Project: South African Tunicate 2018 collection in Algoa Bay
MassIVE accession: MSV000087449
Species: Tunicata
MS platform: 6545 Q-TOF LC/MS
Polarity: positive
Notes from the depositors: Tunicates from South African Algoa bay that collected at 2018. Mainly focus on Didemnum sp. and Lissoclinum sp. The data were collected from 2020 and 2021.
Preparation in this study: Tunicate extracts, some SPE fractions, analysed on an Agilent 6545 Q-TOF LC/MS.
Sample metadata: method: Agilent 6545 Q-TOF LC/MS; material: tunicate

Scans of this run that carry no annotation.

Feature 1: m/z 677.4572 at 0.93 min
174.127(100)
175.131(20)
347.250(21)
348.254(3)
447.075(3)
504.336(11)
507.345(2)
677.451(9)

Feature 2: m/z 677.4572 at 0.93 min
132.081(3)
174.127(100)
175.131(14)
332.224(2)
347.248(13)
348.249(5)
371.247(3)
372.249(2)

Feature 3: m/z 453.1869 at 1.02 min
127.041(14)
142.938(13)
184.073(6)
221.116(1)
235.113(5)
245.073(1)
293.055(3)
320.120(5)
326.113(3)
365.195(14)
368.085(2)
378.933(5)
390.939(6)
406.945(16)
407.934(5)
408.229(4)
408.931(4)
413.803(3)
419.201(3)
431.482(4)
438.170(6)
453.188(100)

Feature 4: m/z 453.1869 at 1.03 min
58.064(60)
84.962(11)
91.053(64)
117.020(89)
121.092(16)
122.947(25)
123.011(52)
138.011(39)
139.074(47)
203.083(45)
203.976(100)
204.945(44)
256.882(21)
270.829(74)
300.929(35)
316.887(9)
318.092(3)
329.210(35)
346.920(16)
347.919(80)
376.927(30)

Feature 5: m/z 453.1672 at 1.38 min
60.081(3)
71.071(3)
71.084(2)
86.095(4)
104.106(100)
105.109(3)
133.062(2)
143.107(3)
148.051(2)
184.073(12)
281.097(2)
288.912(2)
436.317(2)
453.167(46)

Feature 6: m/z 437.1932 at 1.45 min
84.079(100)
107.965(13)
111.098(38)
119.085(46)
132.083(22)
168.077(28)
186.123(61)
198.127(55)
231.138(16)
250.152(63)
250.187(5)
273.189(40)
275.809(51)
296.191(34)
315.189(77)
331.219(5)
347.185(14)
357.232(40)
372.252(65)
373.260(44)
425.942(18)
437.192(74)

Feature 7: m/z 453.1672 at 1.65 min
58.066(11)
73.030(13)
104.106(63)
105.111(18)
119.068(8)
184.074(21)
213.118(16)
243.119(10)
299.124(6)
314.079(4)
329.135(13)
352.287(11)
381.848(16)
385.306(8)
389.285(15)
413.808(20)
419.121(2)
431.187(10)
436.331(9)
453.167(100)

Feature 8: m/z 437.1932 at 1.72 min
67.054(83)
86.097(58)
123.996(57)
134.067(43)
169.047(64)
174.131(14)
186.126(100)
211.110(67)
228.092(62)
245.100(23)
259.092(41)
319.135(39)
331.218(30)
337.155(10)
355.215(38)
371.242(58)
421.363(15)
437.192(22)

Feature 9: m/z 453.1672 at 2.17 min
62.060(9)
71.084(13)
86.094(18)
88.111(19)
197.090(4)
204.884(3)
239.146(16)
249.105(8)
284.920(13)
313.272(9)
314.278(6)
315.276(25)
351.283(9)
390.762(6)
393.244(6)
406.938(16)
412.219(7)
423.392(8)
437.400(14)
437.786(9)
453.166(100)

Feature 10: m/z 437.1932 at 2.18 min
53.002(26)
59.051(50)
64.978(30)
79.053(34)
101.022(21)
135.076(48)
204.102(33)
303.122(45)
304.121(30)
309.019(33)
324.305(36)
331.218(21)
341.033(19)
422.770(16)
437.197(100)

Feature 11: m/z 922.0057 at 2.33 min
70.064(9)
137.989(9)
147.024(11)
185.948(14)
208.924(6)
209.949(15)
232.923(8)
234.914(7)
249.911(12)
321.928(35)
348.975(8)
433.943(16)
453.949(9)
454.931(12)
567.942(6)
677.970(15)
678.982(9)
679.962(6)
692.643(7)
789.986(17)
790.982(10)
922.010(100)

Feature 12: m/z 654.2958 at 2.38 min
59.051(7)
60.080(14)
67.015(8)
87.099(4)
92.058(7)
104.107(100)
105.109(8)
146.984(9)
214.984(6)
312.294(4)
313.273(20)
332.217(22)
340.962(8)
459.245(59)
460.250(20)
461.253(9)
509.742(8)
518.318(5)
540.387(4)
548.013(4)
577.221(20)
583.309(9)

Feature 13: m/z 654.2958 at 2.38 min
72.088(14)
104.107(75)
146.981(100)
181.031(31)
196.053(29)
198.905(22)
221.224(20)
223.136(22)
238.873(9)
438.090(5)
459.245(3)

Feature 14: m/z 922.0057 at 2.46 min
86.093(13)
175.987(18)
226.999(10)
229.921(10)
238.952(14)
267.998(14)
304.922(31)
403.063(11)
413.934(34)
431.945(17)
433.940(26)
454.912(13)
507.780(12)
546.958(14)
565.962(29)
566.942(12)
677.975(65)
678.972(21)
789.990(71)
790.995(18)
892.410(13)
922.008(100)

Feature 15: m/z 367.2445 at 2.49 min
58.062(2)
89.059(5)
133.087(8)
170.960(4)
292.706(12)
309.232(4)
330.981(14)
341.206(8)
351.189(4)
353.171(18)
367.244(100)

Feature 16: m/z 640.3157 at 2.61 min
104.108(21)
105.112(4)
124.079(9)
185.991(3)
265.164(4)
396.228(12)
412.102(10)
445.270(11)
446.272(8)
474.209(5)
497.293(7)
504.343(100)
504.926(3)
505.348(45)
530.098(3)
532.305(3)
537.206(3)
561.240(3)
575.137(4)
594.812(4)
623.716(5)
640.324(5)

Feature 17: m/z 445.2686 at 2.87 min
57.068(16)
70.064(14)
71.087(6)
73.028(5)
87.040(7)
103.037(6)
104.105(21)
144.058(23)
144.082(3)
146.979(100)
162.949(4)
178.821(9)
252.958(10)
365.140(11)
401.244(6)

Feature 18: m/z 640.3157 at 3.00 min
73.065(4)
89.041(4)
104.106(39)
230.151(3)
445.268(26)
446.267(3)
504.343(100)
505.345(40)
506.347(13)
543.328(2)
561.246(5)
596.223(2)
611.883(3)

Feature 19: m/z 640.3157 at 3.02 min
86.096(2)
104.106(16)
221.137(3)
239.123(2)
445.267(26)
446.274(5)
504.342(100)
505.344(32)
506.347(8)
529.265(3)
573.315(4)
594.407(4)
625.220(4)

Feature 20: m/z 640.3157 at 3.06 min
71.083(7)
86.098(2)
104.107(22)
105.110(3)
177.111(9)
195.091(4)
263.150(3)
445.217(3)
445.267(20)
446.257(4)
471.213(5)
504.341(100)
505.347(43)
506.004(2)
506.348(21)
537.207(4)
562.251(3)
563.264(9)

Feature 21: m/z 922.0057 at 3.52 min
146.982(7)
246.997(7)
250.908(14)
282.181(6)
459.281(6)
485.225(4)
518.358(1)
518.877(7)
677.977(20)
679.311(3)
740.456(5)
789.987(12)
830.830(2)
842.872(4)
862.559(2)
897.775(1)
920.195(2)
922.010(100)

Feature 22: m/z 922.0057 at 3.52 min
68.969(6)
132.994(10)
143.985(15)
228.904(11)
230.926(11)
234.946(17)
237.971(12)
277.923(16)
319.932(31)
321.926(25)
342.915(10)
344.940(7)
478.366(7)
545.965(11)
623.882(15)
677.980(58)
678.971(7)
741.453(16)
789.990(51)
791.453(10)
827.821(7)
922.008(100)

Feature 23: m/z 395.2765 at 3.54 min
85.100(3)
97.099(6)
143.066(2)
147.116(1)
181.082(1)
241.119(3)
243.758(1)
248.088(5)
323.182(4)
332.211(1)
337.183(2)
353.142(4)
355.163(2)
379.276(3)
379.313(4)
379.834(1)
395.277(100)

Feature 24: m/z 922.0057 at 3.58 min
181.121(2)
183.065(7)
425.190(4)
521.637(2)
737.020(1)
739.796(2)
789.991(1)
844.902(2)
855.602(1)
878.573(5)
922.009(100)

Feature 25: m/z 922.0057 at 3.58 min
104.105(13)
116.069(4)
184.068(2)
278.026(3)
299.924(9)
300.008(1)
419.241(3)
472.947(1)
760.521(5)
835.315(1)
840.575(3)
876.794(2)
922.007(100)

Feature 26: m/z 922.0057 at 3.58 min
167.977(6)
177.985(9)
184.070(6)
200.955(7)
250.913(7)
317.936(17)
341.946(6)
348.972(9)
351.142(8)
451.947(9)
482.988(10)
565.959(8)
579.103(8)
657.962(7)
675.972(6)
677.974(17)
678.976(9)
789.995(17)
790.139(9)
790.984(17)
911.482(5)
922.008(100)

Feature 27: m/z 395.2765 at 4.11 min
62.981(27)
98.973(21)
105.068(100)
107.086(57)
185.150(36)
188.956(38)
237.004(85)
246.211(14)
255.002(49)
259.080(11)

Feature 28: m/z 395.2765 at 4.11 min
57.071(24)
81.017(72)
93.069(100)
149.105(49)
149.139(2)
168.086(70)
177.935(28)
232.831(15)

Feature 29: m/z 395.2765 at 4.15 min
62.981(55)
91.053(68)
108.044(50)
219.101(62)
256.207(6)
268.896(100)
284.872(36)
293.120(51)

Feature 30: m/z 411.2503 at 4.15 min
83.048(49)
86.097(33)
119.084(100)
183.085(66)
207.118(48)
231.101(11)
252.036(3)
283.189(12)
292.967(22)
306.278(39)
311.032(9)
327.177(18)
337.197(20)
350.014(2)

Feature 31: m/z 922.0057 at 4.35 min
93.014(5)
95.008(6)
104.106(17)
115.986(14)
229.921(16)
286.984(8)
312.230(6)
330.959(7)
341.940(5)
431.944(7)
433.934(10)
446.988(9)
453.939(6)
517.244(7)
565.973(5)
584.955(9)
677.976(49)
678.981(17)
789.987(16)
790.981(8)
792.985(4)
922.007(100)

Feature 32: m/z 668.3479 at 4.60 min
104.107(18)
473.299(22)
474.301(8)
532.372(100)
533.376(40)
534.379(4)
563.242(2)
581.296(2)

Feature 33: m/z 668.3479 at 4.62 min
69.069(2)
104.106(13)
146.982(2)
184.072(4)
294.217(2)
473.297(15)
474.303(4)
532.373(100)
533.378(41)
534.379(8)
622.859(3)
668.339(3)

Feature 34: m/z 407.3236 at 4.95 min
54.035(100)
71.050(17)
82.006(13)
89.062(11)
109.098(7)
111.055(32)
125.094(96)
133.911(30)
135.079(19)
142.937(63)
151.033(38)
206.104(45)
230.832(58)
280.870(17)
349.183(32)
391.290(11)

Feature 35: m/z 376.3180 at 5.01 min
67.055(71)
73.063(38)
95.049(17)
169.102(100)

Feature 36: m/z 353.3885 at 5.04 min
56.966(2)
69.070(6)
157.102(1)
158.190(4)
186.122(2)
186.220(4)
191.107(3)
208.863(1)
219.203(2)
295.159(2)
308.209(6)
329.201(1)
337.185(1)
353.389(100)

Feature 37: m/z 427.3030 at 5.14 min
89.059(2)
119.082(13)
152.091(7)
204.112(5)
259.202(4)
278.928(4)
306.178(2)
349.164(5)
351.831(9)
370.105(5)
401.265(1)
411.359(4)
427.302(100)

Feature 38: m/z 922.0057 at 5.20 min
87.043(9)
184.072(3)
403.049(1)
571.335(1)
670.449(2)
742.805(2)
790.006(1)
904.924(1)
906.501(1)
922.009(100)

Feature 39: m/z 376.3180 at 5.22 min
87.047(2)
109.101(6)
133.084(10)
145.064(3)
170.858(4)
177.053(6)
184.074(3)
201.084(9)
211.099(4)
211.205(5)
224.909(4)
226.167(8)
230.147(8)
281.103(2)
304.867(7)
310.869(2)
313.827(7)
317.133(7)
333.801(1)
359.217(9)
376.318(100)

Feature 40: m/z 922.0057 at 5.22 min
71.048(6)
89.059(11)
104.108(2)
175.987(7)
184.068(3)
229.919(4)
331.857(7)
452.937(5)
542.293(8)
565.958(1)
677.978(7)
714.599(2)
834.981(4)
845.409(8)
849.373(3)
877.627(2)
922.010(100)

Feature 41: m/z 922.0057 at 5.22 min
71.068(18)
149.947(27)
184.072(27)
185.948(23)
227.922(18)
236.959(20)
238.954(19)
259.942(10)
321.928(36)
431.948(17)
454.934(27)
487.299(10)
543.945(19)
545.955(10)
563.963(16)
666.008(10)
677.976(38)
678.985(10)
789.990(66)
790.999(22)
807.992(13)
922.009(100)

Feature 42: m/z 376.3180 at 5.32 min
71.086(26)
74.067(7)
77.058(3)
109.098(24)
238.138(15)
279.862(13)
291.187(8)
295.823(6)
315.189(26)
315.225(1)
337.130(18)
362.152(19)
376.316(100)

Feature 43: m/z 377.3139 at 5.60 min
57.071(13)
71.084(6)
89.059(13)
114.058(11)
133.087(5)
141.046(5)
167.991(12)
177.115(3)
190.166(10)
192.098(3)
210.131(5)
210.187(3)
243.883(2)
247.131(13)
261.108(2)
269.154(6)
292.972(9)
377.314(100)

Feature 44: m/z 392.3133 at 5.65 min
89.059(4)
136.072(5)
137.082(9)
151.094(4)
170.097(11)
185.969(12)
195.122(6)
260.917(2)
261.171(10)
261.192(4)
262.177(100)
263.181(11)
374.301(10)
375.165(2)
375.208(3)
377.258(5)

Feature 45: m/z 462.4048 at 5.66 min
57.071(4)
72.081(6)
114.069(2)
114.126(2)
115.063(4)
124.080(4)
149.131(5)
184.073(5)
191.180(3)
195.124(6)
299.022(3)
300.986(3)
320.896(1)
339.196(4)
380.891(2)
404.280(2)
405.921(1)
424.157(2)
429.224(3)
445.801(2)
448.420(1)
462.405(100)

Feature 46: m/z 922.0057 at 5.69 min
133.100(4)
249.922(10)
294.962(8)
453.944(5)
454.930(3)
464.830(1)
467.089(4)
563.504(2)
564.473(5)
565.957(2)
657.967(7)
677.972(8)
681.426(4)
732.311(3)
789.997(2)
795.470(2)
922.007(100)

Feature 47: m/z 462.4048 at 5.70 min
69.070(15)
81.070(10)
84.082(12)
102.066(22)
199.960(2)
201.954(11)
268.266(4)
312.287(12)
332.120(6)
335.188(6)
337.156(14)
370.147(18)
377.305(10)
385.296(2)
408.138(11)
418.088(11)
423.150(7)
462.404(100)

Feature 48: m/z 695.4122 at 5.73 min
133.084(14)
183.063(6)
184.073(8)
198.082(2)
253.104(5)
301.175(6)
314.184(3)
358.207(1)
372.219(1)
375.176(2)
387.219(3)
417.224(6)
418.225(2)
432.212(1)
443.239(27)
444.243(5)
474.245(1)
638.342(4)
639.246(1)
640.345(3)
668.409(2)
695.411(100)

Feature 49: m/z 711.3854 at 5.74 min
126.089(1)
133.085(5)
134.089(4)
168.965(1)
171.136(1)
177.110(3)
221.134(2)
303.219(2)
377.218(1)
482.850(1)
573.879(2)
576.138(1)
618.122(1)
657.311(1)
666.338(1)
668.358(1)
682.583(1)
711.387(100)

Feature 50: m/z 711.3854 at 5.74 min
60.055(61)
88.075(62)
93.072(48)
95.084(59)
103.036(50)
107.082(31)
122.068(55)
158.959(100)
161.052(70)
166.204(12)
171.137(75)
181.021(16)
184.073(16)
247.133(33)
387.813(22)
393.230(43)
411.269(86)
495.097(16)
649.458(86)
657.363(43)
682.922(18)
711.378(13)

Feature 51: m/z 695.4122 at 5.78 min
71.086(22)
83.086(84)
84.081(21)
89.058(39)
95.086(18)
111.040(92)
124.077(20)
141.052(28)
171.141(35)
180.078(25)
183.063(48)
194.154(42)
205.955(43)
219.171(54)
299.171(18)
301.176(100)
371.214(26)
417.225(17)
418.231(19)
443.239(38)
444.238(46)
543.346(17)

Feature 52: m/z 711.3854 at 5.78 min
103.039(8)
128.041(4)
177.109(8)
181.030(9)
184.071(2)
190.115(10)
203.118(8)
441.333(6)
493.374(5)
494.826(5)
609.350(3)
611.322(6)
611.385(1)
612.485(2)
656.314(2)
694.326(3)
708.924(2)
711.385(100)

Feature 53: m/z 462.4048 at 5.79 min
73.071(3)
89.058(6)
114.066(10)
151.068(7)
222.171(3)
239.147(4)
251.051(4)
256.099(4)
281.866(6)
291.239(1)
306.259(9)
371.773(1)
373.360(7)
377.312(6)
381.191(3)
395.150(5)
417.940(3)
430.380(3)
444.396(6)
446.671(3)
455.768(1)
462.406(100)

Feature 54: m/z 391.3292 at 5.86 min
87.045(9)
133.087(10)
135.119(3)
193.125(3)
195.091(1)
195.133(3)
195.144(1)
205.123(2)
210.020(2)
251.176(4)
262.182(1)
309.032(4)
317.221(3)
351.003(2)
376.253(1)
376.388(6)
391.328(100)

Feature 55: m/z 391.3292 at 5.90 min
54.982(22)
73.030(4)
77.040(61)
95.908(17)
111.079(100)
132.080(12)
176.113(30)
179.931(64)
259.886(12)

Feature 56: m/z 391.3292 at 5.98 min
73.065(4)
98.059(2)
105.067(5)
141.090(1)
150.062(3)
177.108(2)
258.828(2)
268.261(2)
313.279(2)
317.138(1)
319.224(1)
321.988(1)
347.174(4)
362.773(2)
376.256(4)
391.329(100)

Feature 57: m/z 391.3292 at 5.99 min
57.070(100)
121.076(26)
131.046(80)
161.026(94)
161.059(4)
215.935(58)
251.937(59)

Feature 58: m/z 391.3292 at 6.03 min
55.019(4)
57.070(100)
69.068(44)
93.068(38)
112.899(46)
153.069(43)
199.151(59)
219.817(21)
220.102(48)
228.950(22)
312.959(15)
364.302(44)

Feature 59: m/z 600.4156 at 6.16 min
59.049(6)
89.035(9)
148.004(6)
149.015(6)
155.065(6)
164.001(15)
165.009(4)
167.005(6)
183.075(12)
191.049(4)
192.056(100)
193.058(9)
271.147(5)
290.135(9)
325.176(6)
513.349(69)
514.348(35)
515.334(4)
519.217(6)
526.376(13)
527.383(6)
584.399(8)

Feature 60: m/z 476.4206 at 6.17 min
89.059(16)
90.064(1)
123.041(5)
129.062(5)
133.088(3)
177.110(1)
199.126(6)
265.168(2)
394.224(1)
397.166(1)
430.356(1)
434.366(1)
444.391(2)
445.393(1)
447.390(2)
459.273(2)
462.430(2)
476.420(100)

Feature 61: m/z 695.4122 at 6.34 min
89.059(34)
148.000(9)
175.095(9)
177.109(7)
220.176(11)
256.164(11)
285.276(10)
294.853(23)
305.748(7)
353.214(4)
419.269(12)
430.370(7)
470.822(9)
510.758(10)
543.386(5)
560.405(5)
561.408(10)
634.386(15)
641.387(5)
655.520(8)
679.414(5)
695.410(100)

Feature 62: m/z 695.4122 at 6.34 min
59.050(17)
67.054(75)
83.083(100)
85.099(51)
87.046(30)
89.058(44)
100.044(56)
111.045(9)
129.103(98)
151.029(16)
220.175(26)
222.996(43)
231.108(94)
257.841(20)
309.899(29)
378.164(11)
548.049(45)
678.611(35)
695.404(84)

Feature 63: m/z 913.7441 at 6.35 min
57.070(14)
60.079(23)
109.103(7)
164.140(9)
165.129(8)
272.237(11)
273.222(7)
297.220(7)
384.378(7)
456.404(8)
530.496(11)
644.597(17)
656.594(11)
674.606(22)
675.611(24)
698.294(12)
818.644(8)
819.658(10)
836.656(40)
837.659(30)
871.486(15)
913.746(100)
